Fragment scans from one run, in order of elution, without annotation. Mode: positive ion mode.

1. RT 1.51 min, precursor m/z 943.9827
(247.125, 117) (367.021, 97) (400.085, 105) (403.829, 132) (426.973, 103) (489.469, 129) (510.568, 129) (545.966, 111)
(569.270, 100) (628.263, 152) (657.948, 105) (668.652, 97) (679.987, 97) (706.738, 103) (877.983, 103) (888.662, 100)
(914.552, 103) (943.995, 999)

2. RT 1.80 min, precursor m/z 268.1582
(86.048, 321) (109.098, 244) (119.079, 232) (121.105, 297) (126.061, 208) (131.001, 333) (134.945, 315) (165.084, 226)
(174.991, 232) (201.012, 285) (225.148, 226) (227.853, 256) (231.055, 208) (233.076, 256) (245.839, 250) (249.144, 410)
(250.146, 256) (268.159, 999)

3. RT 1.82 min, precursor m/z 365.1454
(112.934, 555) (113.860, 793) (134.922, 809) (152.002, 603) (169.016, 619) (183.104, 619) (190.886, 714) (204.842, 682)
(206.165, 920) (243.102, 587) (249.011, 999) (277.093, 571) (281.076, 587) (289.094, 698) (289.141, 666) (299.123, 571)
(324.166, 571) (361.049, 603)

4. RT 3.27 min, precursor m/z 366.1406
(163.117, 409) (183.045, 236) (191.904, 229) (217.999, 388) (223.994, 270) (243.103, 354) (248.055, 333) (255.142, 270)
(260.028, 284) (281.129, 305) (292.845, 312) (301.142, 229) (306.873, 250) (309.124, 250) (311.699, 236) (337.103, 284)
(349.183, 333) (366.138, 999)

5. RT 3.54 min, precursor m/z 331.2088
(94.969, 87) (105.038, 48) (119.050, 120) (127.982, 71) (150.993, 125) (156.887, 117) (224.790, 71) (247.134, 125)
(321.878, 105) (329.193, 166) (331.208, 999)

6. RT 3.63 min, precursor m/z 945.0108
(181.083, 161) (184.098, 176) (251.133, 165) (271.120, 180) (325.858, 187) (367.226, 165) (412.127, 157) (420.779, 202)
(446.164, 157) (457.956, 191) (498.529, 232) (532.556, 187) (581.327, 180) (637.974, 187) (695.506, 157) (714.456, 191)
(820.787, 161) (945.001, 999)

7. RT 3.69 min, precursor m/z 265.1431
(136.116, 599) (151.974, 524) (156.977, 612) (157.022, 599) (159.119, 612) (164.076, 475) (184.052, 512) (191.062, 487)
(228.968, 662) (245.063, 462) (245.156, 587) (247.003, 961) (249.095, 450) (249.145, 524) (261.001, 475) (261.907, 475)
(262.007, 724) (265.141, 999)

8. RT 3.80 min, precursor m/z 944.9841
(217.090, 244) (265.135, 262) (365.197, 274) (377.220, 297) (418.892, 244) (444.019, 244) (451.260, 297) (491.274, 321)
(566.985, 285) (575.311, 244) (688.397, 393) (693.886, 256) (832.060, 262) (843.491, 268) (847.967, 256) (919.525, 250)
(933.325, 268) (944.995, 999)

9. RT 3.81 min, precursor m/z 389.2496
(85.016, 113) (97.965, 96) (121.029, 107) (122.950, 68) (145.020, 60) (149.024, 115) (175.151, 66) (179.084, 64)
(187.070, 64) (199.063, 76) (214.039, 105) (223.090, 60) (240.039, 82) (271.326, 60) (323.070, 64) (367.931, 74)
(373.198, 74) (389.249, 999)

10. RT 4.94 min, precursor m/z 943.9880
(96.087, 103) (117.075, 86) (136.123, 111) (189.167, 97) (222.129, 96) (326.191, 92) (335.199, 94) (343.714, 97)
(359.244, 99) (378.906, 99) (406.230, 129) (442.864, 88) (490.794, 114) (534.843, 105) (584.881, 90) (851.538, 101)
(924.513, 90) (943.993, 999)

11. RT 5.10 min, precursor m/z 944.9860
(105.067, 379) (133.101, 335) (167.080, 394) (211.119, 350) (220.145, 343) (222.082, 335) (229.125, 350) (239.132, 605)
(263.167, 343) (273.111, 408) (342.704, 379) (343.205, 350) (347.221, 387) (366.240, 350) (367.218, 408) (545.719, 416)
(640.367, 430) (944.991, 999)

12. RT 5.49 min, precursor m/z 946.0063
(97.068, 131) (109.102, 121) (134.064, 163) (143.008, 134) (143.089, 121) (158.966, 131) (165.094, 119) (221.111, 134)
(261.142, 129) (305.171, 129) (308.163, 134) (317.173, 121) (389.723, 131) (627.329, 119) (699.065, 134) (776.080, 148)
(943.993, 999) (945.993, 126)

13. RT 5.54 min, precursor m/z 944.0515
(126.945, 784) (142.849, 984) (289.929, 815) (310.794, 892) (317.224, 723) (339.260, 876) (446.924, 692) (535.008, 738)
(604.134, 999) (632.880, 707) (676.335, 830) (694.929, 799) (736.873, 692) (745.877, 784) (765.441, 738) (791.988, 830)
(938.209, 723) (938.343, 707)

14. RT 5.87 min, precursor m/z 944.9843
(240.151, 346) (256.057, 301) (380.750, 481) (393.075, 323) (399.059, 413) (467.374, 331) (485.863, 391) (500.195, 361)
(675.906, 308) (695.757, 518) (715.758, 346) (813.255, 308) (815.815, 541) (868.772, 331) (881.124, 353) (897.736, 368)
(925.057, 308) (944.989, 999)

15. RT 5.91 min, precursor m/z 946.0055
(217.084, 123) (226.952, 101) (243.937, 97) (261.106, 81) (447.997, 99) (488.048, 97) (494.696, 97) (546.160, 86)
(713.897, 99) (726.304, 81) (749.003, 116) (763.227, 83) (872.798, 86) (879.455, 86) (904.894, 83) (931.491, 99)
(934.522, 81) (943.992, 999)

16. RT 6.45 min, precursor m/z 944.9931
(132.984, 535) (184.082, 535) (349.140, 511) (464.866, 559) (468.931, 701) (570.789, 523) (621.873, 488) (642.320, 559)
(664.559, 559) (696.765, 500) (741.560, 535) (769.292, 523) (833.879, 523) (851.700, 488) (855.453, 582) (860.883, 511)
(879.515, 500) (944.995, 999)

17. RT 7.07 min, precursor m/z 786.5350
(130.887, 624) (184.078, 986) (185.080, 624) (223.096, 699) (226.954, 999) (272.700, 799) (311.295, 575) (351.044, 749)
(377.965, 599) (379.915, 612) (446.801, 562) (525.447, 612) (562.957, 737) (600.492, 761) (679.404, 662) (768.012, 737)
(783.574, 649) (784.431, 599)

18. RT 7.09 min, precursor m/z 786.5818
(158.960, 939) (158.991, 638) (184.072, 722) (185.135, 638) (206.018, 602) (226.952, 698) (243.924, 590) (269.965, 602)
(336.930, 614) (379.903, 770) (608.859, 602) (616.606, 578) (661.818, 614) (706.667, 578) (719.517, 529) (748.496, 578)
(782.586, 999) (784.633, 626)

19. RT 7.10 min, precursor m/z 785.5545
(90.977, 69) (115.008, 56) (137.127, 57) (146.980, 56) (184.075, 61) (226.953, 107) (227.958, 54) (239.952, 54)
(243.947, 60) (311.934, 58) (402.191, 63) (424.145, 55) (447.916, 61) (498.897, 56) (720.553, 63) (754.733, 79)
(782.579, 74) (785.547, 999)

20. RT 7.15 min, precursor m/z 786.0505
(184.078, 254) (226.946, 184) (231.167, 110) (287.081, 107) (338.107, 117) (341.185, 114) (365.154, 114) (394.274, 105)
(408.071, 124) (430.931, 110) (447.932, 103) (570.802, 119) (605.884, 114) (683.474, 117) (783.771, 103) (784.044, 114)
(784.534, 103) (786.049, 999)

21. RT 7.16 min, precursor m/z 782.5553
(99.094, 588) (183.947, 670) (226.950, 999) (236.993, 540) (303.153, 517) (312.257, 670) (405.881, 540) (448.291, 635)
(454.281, 623) (454.845, 552) (487.034, 588) (583.481, 529) (583.933, 599) (731.672, 705) (760.678, 705) (778.968, 564)
(779.529, 858) (780.379, 564)

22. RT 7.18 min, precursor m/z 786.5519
(133.114, 199) (200.865, 298) (226.953, 208) (265.959, 253) (301.219, 230) (347.284, 203) (418.822, 190) (451.911, 194)
(473.827, 208) (696.444, 190) (698.329, 208) (701.112, 217) (782.541, 199) (783.559, 208) (784.061, 203) (784.822, 244)
(784.890, 203) (786.545, 999)

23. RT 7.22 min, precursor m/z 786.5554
(146.995, 189) (226.949, 334) (292.892, 193) (310.019, 206) (362.922, 300) (362.955, 210) (373.025, 197) (427.190, 193)
(430.911, 236) (475.213, 210) (537.025, 189) (561.123, 214) (708.466, 227) (738.444, 219) (778.081, 249) (782.562, 197)
(783.582, 214) (786.554, 999)

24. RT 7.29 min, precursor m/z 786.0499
(128.951, 59) (184.069, 82) (185.076, 58) (233.176, 61) (239.964, 54) (269.956, 63) (294.934, 82) (335.261, 65)
(430.910, 61) (475.760, 69) (482.336, 55) (524.832, 63) (545.384, 65) (606.536, 63) (739.942, 61) (764.165, 62)
(784.183, 69) (786.051, 999)

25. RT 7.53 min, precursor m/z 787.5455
(226.954, 140) (227.961, 71) (265.963, 68) (265.987, 82) (294.942, 97) (336.923, 64) (362.947, 64) (365.121, 86)
(430.909, 67) (648.119, 67) (685.134, 64) (752.495, 65) (753.538, 65) (753.996, 64) (759.488, 110) (767.619, 100)
(784.929, 95) (785.547, 999)

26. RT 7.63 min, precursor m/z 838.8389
(158.962, 218) (220.000, 163) (226.950, 999) (265.972, 169) (294.930, 134) (294.960, 140) (327.032, 134) (362.929, 332)
(387.258, 154) (430.918, 460) (469.921, 131) (498.896, 215) (566.888, 318) (634.884, 204) (702.842, 128) (705.991, 128)
(773.356, 131) (784.985, 131)

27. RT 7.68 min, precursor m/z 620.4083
(226.949, 134) (265.960, 113) (277.139, 139) (309.281, 116) (329.248, 128) (365.156, 113) (365.304, 122) (385.269, 119)
(407.301, 113) (418.876, 107) (446.811, 145) (617.443, 122) (617.462, 174) (617.505, 142) (618.140, 113) (618.243, 122)
(618.347, 116) (620.414, 999)

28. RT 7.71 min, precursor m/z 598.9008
(128.953, 154) (158.969, 144) (173.149, 204) (296.987, 147) (306.904, 138) (329.246, 169) (365.139, 138) (371.253, 157)
(403.844, 125) (408.771, 125) (430.917, 163) (453.900, 138) (495.364, 135) (555.303, 132) (561.760, 138) (595.499, 122)
(595.785, 135) (598.898, 999)

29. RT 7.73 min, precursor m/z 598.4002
(90.998, 124) (120.970, 116) (158.971, 164) (189.058, 148) (217.087, 110) (226.762, 129) (226.948, 272) (249.142, 137)
(259.124, 116) (271.979, 135) (277.924, 124) (289.269, 154) (294.937, 121) (317.930, 110) (580.316, 145) (595.431, 269)
(596.599, 110) (598.396, 999)

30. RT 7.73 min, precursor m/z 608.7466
(106.062, 174) (135.002, 171) (155.967, 142) (174.064, 203) (191.075, 177) (200.954, 174) (265.963, 293) (267.173, 145)
(354.908, 151) (465.224, 139) (495.859, 142) (509.139, 145) (509.228, 164) (540.371, 142) (576.379, 348) (576.889, 509)
(577.385, 203) (608.748, 999)

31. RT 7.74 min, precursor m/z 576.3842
(159.122, 114) (185.888, 102) (226.949, 126) (271.159, 121) (304.974, 106) (305.001, 106) (337.117, 126) (408.943, 109)
(440.945, 104) (441.246, 104) (509.350, 123) (509.924, 114) (516.366, 111) (550.715, 140) (572.895, 123) (573.418, 121)
(573.451, 140) (576.383, 999)

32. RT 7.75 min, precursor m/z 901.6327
(158.966, 125) (184.068, 120) (226.951, 766) (265.961, 304) (303.229, 115) (325.219, 130) (362.925, 355) (430.905, 186)
(498.895, 377) (502.957, 115) (601.219, 130) (770.847, 140) (786.820, 125) (894.706, 122) (898.719, 157) (899.640, 313)
(899.906, 130) (901.629, 999)

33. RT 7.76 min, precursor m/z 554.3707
(175.067, 104) (216.929, 132) (217.074, 128) (221.936, 104) (236.987, 108) (288.999, 116) (332.141, 104) (347.166, 108)
(350.013, 120) (386.171, 101) (417.229, 101) (439.351, 140) (531.358, 154) (551.032, 111) (551.384, 104) (551.677, 101)
(552.817, 132) (554.369, 999)

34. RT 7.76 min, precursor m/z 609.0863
(115.119, 143) (119.007, 124) (129.988, 124) (158.966, 132) (202.099, 132) (226.955, 190) (255.177, 129) (261.113, 140)
(265.966, 140) (271.166, 124) (331.880, 135) (411.352, 124) (473.334, 138) (494.408, 127) (576.879, 138) (586.777, 140)
(607.494, 140) (609.082, 999)

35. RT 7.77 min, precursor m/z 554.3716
(116.068, 125) (151.967, 112) (158.961, 130) (159.951, 120) (216.923, 147) (219.131, 122) (226.954, 267) (227.958, 127)
(270.276, 137) (424.872, 132) (508.412, 125) (519.366, 117) (528.516, 132) (548.752, 135) (551.631, 122) (551.711, 157)
(552.060, 140) (554.368, 999)

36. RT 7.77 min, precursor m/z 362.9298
(54.074, 232) (82.077, 360) (119.092, 250) (140.850, 250) (158.963, 999) (159.981, 261) (192.152, 209) (226.956, 273)
(229.085, 232) (305.168, 157) (316.294, 226) (317.143, 209) (331.203, 226) (347.251, 215) (360.238, 203) (361.192, 163)
(361.243, 337) (361.278, 314)

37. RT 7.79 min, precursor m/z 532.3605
(147.118, 104) (158.960, 175) (217.046, 117) (226.955, 204) (241.997, 96) (251.121, 87) (264.973, 100) (296.963, 87)
(328.974, 100) (329.244, 171) (370.870, 87) (398.162, 100) (419.079, 104) (424.802, 108) (448.300, 92) (487.363, 123)
(502.132, 96) (532.361, 999)

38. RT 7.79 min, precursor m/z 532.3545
(115.079, 131) (158.961, 102) (159.983, 102) (175.099, 118) (192.905, 112) (226.953, 198) (252.119, 123) (268.957, 128)
(270.969, 104) (314.863, 102) (329.236, 176) (337.098, 134) (352.129, 120) (357.798, 110) (408.782, 128) (450.137, 115)
(529.374, 147) (532.358, 999)

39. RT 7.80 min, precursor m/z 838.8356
(50.903, 123) (226.950, 999) (228.951, 123) (260.939, 134) (265.960, 249) (311.291, 123) (337.117, 129) (362.926, 446)
(430.912, 315) (433.320, 136) (464.189, 142) (537.919, 184) (566.889, 246) (576.503, 123) (634.866, 173) (760.519, 147)
(770.848, 194) (803.569, 144)

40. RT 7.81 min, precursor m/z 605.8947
(128.958, 430) (129.986, 430) (135.005, 551) (158.968, 738) (197.978, 551) (200.955, 681) (215.163, 420) (226.949, 448)
(226.980, 775) (252.885, 523) (265.962, 999) (333.711, 411) (364.828, 439) (366.140, 467) (422.795, 430) (467.330, 579)
(479.467, 430) (603.410, 710)

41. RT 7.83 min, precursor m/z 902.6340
(76.953, 156) (129.988, 276) (158.967, 171) (226.951, 954) (227.952, 159) (265.962, 168) (310.993, 162) (362.929, 630)
(430.915, 348) (498.903, 243) (514.799, 180) (531.083, 177) (566.898, 231) (838.636, 195) (838.678, 195) (869.135, 177)
(900.813, 198) (902.644, 999)

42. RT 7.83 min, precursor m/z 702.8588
(84.027, 125) (118.972, 130) (129.984, 127) (145.953, 130) (158.966, 484) (171.015, 144) (226.952, 999) (227.956, 246)
(301.210, 130) (311.261, 127) (352.813, 147) (355.054, 130) (362.916, 159) (381.344, 147) (417.261, 181) (429.310, 141)
(459.305, 144) (575.158, 144)

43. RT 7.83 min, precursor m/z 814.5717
(121.107, 103) (184.068, 107) (226.956, 334) (265.963, 140) (362.927, 138) (401.952, 118) (404.896, 100) (540.884, 100)
(609.919, 118) (621.892, 114) (636.584, 118) (654.604, 109) (667.168, 100) (682.451, 100) (725.489, 103) (758.673, 116)
(811.118, 118) (814.569, 999)

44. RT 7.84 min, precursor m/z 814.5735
(177.120, 166) (226.951, 228) (244.167, 176) (263.145, 166) (296.730, 187) (329.219, 180) (338.107, 166) (362.928, 218)
(383.997, 166) (445.962, 176) (469.907, 166) (608.296, 187) (634.878, 173) (778.564, 176) (785.538, 173) (811.748, 176)
(812.548, 169) (814.573, 999)

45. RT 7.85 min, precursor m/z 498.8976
(90.979, 97) (121.066, 82) (126.169, 90) (158.963, 479) (160.976, 97) (165.168, 82) (226.952, 999) (227.952, 155)
(250.887, 85) (320.851, 92) (326.084, 104) (429.693, 162) (433.130, 131) (454.778, 94) (474.157, 87) (496.283, 90)
(497.220, 128) (497.304, 155)

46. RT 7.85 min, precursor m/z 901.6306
(129.990, 123) (158.963, 215) (216.917, 116) (226.953, 414) (267.007, 123) (267.963, 131) (270.996, 121) (347.292, 118)
(362.926, 234) (430.923, 252) (476.177, 121) (498.902, 168) (563.848, 163) (582.133, 136) (608.865, 118) (634.872, 158)
(702.865, 136) (901.630, 999)

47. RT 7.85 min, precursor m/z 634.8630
(114.057, 79) (128.131, 89) (158.961, 191) (226.952, 999) (227.951, 122) (265.958, 164) (267.062, 82) (292.930, 84)
(294.935, 134) (315.234, 88) (362.926, 257) (364.932, 82) (430.913, 79) (431.922, 93) (498.978, 79) (566.384, 93)
(609.413, 172) (610.100, 180)

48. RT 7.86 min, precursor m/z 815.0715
(158.962, 93) (184.073, 97) (226.952, 215) (265.961, 152) (266.964, 98) (341.024, 98) (353.059, 97) (362.919, 119)
(430.918, 126) (609.812, 100) (630.466, 95) (636.587, 136) (655.595, 95) (761.869, 117) (781.574, 97) (812.559, 136)
(813.567, 180) (815.067, 999)

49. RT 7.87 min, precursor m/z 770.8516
(90.926, 156) (158.963, 186) (195.001, 159) (197.981, 153) (226.951, 999) (226.989, 159) (227.970, 150) (265.967, 172)
(294.937, 183) (311.190, 164) (362.932, 452) (430.911, 495) (498.899, 222) (566.885, 255) (612.712, 140) (755.198, 134)
(766.696, 142) (768.260, 159)

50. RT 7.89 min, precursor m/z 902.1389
(226.908, 89) (226.952, 435) (233.127, 96) (265.967, 153) (362.925, 236) (365.148, 92) (401.944, 129) (430.904, 158)
(431.921, 101) (498.888, 110) (505.238, 96) (543.389, 82) (634.880, 120) (702.895, 82) (770.841, 105) (838.827, 87)
(842.843, 87) (902.133, 999)

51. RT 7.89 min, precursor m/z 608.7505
(129.989, 201) (130.982, 104) (154.967, 101) (158.963, 261) (184.889, 127) (226.954, 325) (226.989, 108) (227.955, 118)
(265.954, 214) (270.973, 101) (311.288, 101) (336.919, 226) (343.138, 99) (362.920, 120) (401.976, 99) (572.410, 120)
(605.463, 106) (608.753, 999)

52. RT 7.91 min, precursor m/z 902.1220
(150.102, 91) (226.956, 597) (239.273, 95) (362.924, 312) (430.906, 135) (469.937, 102) (566.892, 247) (681.818, 91)
(757.496, 81) (793.931, 105) (821.624, 91) (838.633, 102) (838.848, 119) (897.611, 85) (898.624, 86) (899.686, 95)
(900.597, 107) (902.130, 999)

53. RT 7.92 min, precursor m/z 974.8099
(129.989, 153) (158.963, 211) (226.954, 999) (235.914, 103) (247.053, 101) (265.962, 172) (275.869, 97) (294.941, 238)
(362.932, 219) (363.042, 112) (388.851, 103) (401.928, 143) (421.378, 99) (422.871, 116) (430.914, 228) (516.226, 99)
(577.182, 112) (893.499, 101)

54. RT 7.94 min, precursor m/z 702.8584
(114.010, 79) (158.962, 426) (160.127, 87) (194.996, 77) (197.991, 82) (226.952, 999) (226.984, 84) (228.757, 92)
(262.097, 77) (284.956, 77) (294.942, 132) (362.929, 337) (365.137, 246) (393.217, 80) (427.848, 80) (430.909, 326)
(460.794, 79) (641.157, 80)

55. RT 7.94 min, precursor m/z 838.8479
(81.918, 99) (106.103, 80) (132.991, 77) (158.963, 350) (158.999, 80) (184.892, 80) (199.779, 84) (226.949, 999)
(227.950, 85) (233.046, 89) (269.786, 79) (294.939, 206) (362.933, 146) (411.824, 80) (430.910, 154) (497.229, 79)
(498.906, 109) (503.224, 85)

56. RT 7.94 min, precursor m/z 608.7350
(129.991, 494) (132.991, 273) (157.101, 267) (158.967, 295) (170.036, 273) (197.978, 380) (200.952, 273) (200.973, 284)
(226.951, 999) (265.960, 721) (266.960, 256) (269.002, 324) (336.932, 335) (355.076, 278) (497.344, 256) (500.934, 295)
(603.767, 273) (606.477, 256)

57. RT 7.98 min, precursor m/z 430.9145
(90.977, 129) (133.981, 104) (158.963, 475) (161.021, 129) (163.156, 119) (184.891, 134) (226.949, 999) (228.977, 142)
(233.003, 99) (252.876, 126) (283.147, 172) (300.121, 99) (311.310, 144) (312.293, 99) (371.169, 109) (428.232, 114)
(429.125, 94) (429.323, 162)

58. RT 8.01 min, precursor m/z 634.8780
(113.970, 66) (129.982, 76) (136.950, 70) (158.964, 310) (191.230, 64) (226.951, 999) (227.952, 119) (250.261, 70)
(294.949, 99) (347.217, 102) (362.925, 155) (430.916, 134) (434.439, 75) (500.351, 66) (608.772, 88) (609.079, 158)
(609.411, 222) (610.417, 71)

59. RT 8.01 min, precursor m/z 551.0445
(163.105, 81) (192.190, 104) (197.993, 89) (199.094, 94) (213.966, 104) (220.207, 81) (226.950, 104) (314.885, 89)
(317.172, 85) (336.796, 111) (337.095, 85) (414.269, 98) (498.569, 96) (532.037, 119) (548.627, 94) (548.757, 89)
(549.219, 94) (551.047, 999)

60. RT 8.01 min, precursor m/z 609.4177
(158.965, 409) (197.973, 230) (226.953, 359) (265.959, 999) (266.964, 365) (267.150, 285) (283.258, 240) (284.259, 235)
(291.890, 255) (294.945, 225) (336.971, 225) (339.964, 240) (351.936, 230) (361.770, 225) (504.229, 230) (576.383, 304)
(579.991, 270) (609.418, 934)

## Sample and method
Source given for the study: Homo sapiens
MS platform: maXis
Study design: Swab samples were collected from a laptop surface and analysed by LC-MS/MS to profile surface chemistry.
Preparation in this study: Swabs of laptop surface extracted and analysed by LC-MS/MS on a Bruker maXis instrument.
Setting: laptop surface
Material: laptop surface swab
Dataset: laptop v3
Repository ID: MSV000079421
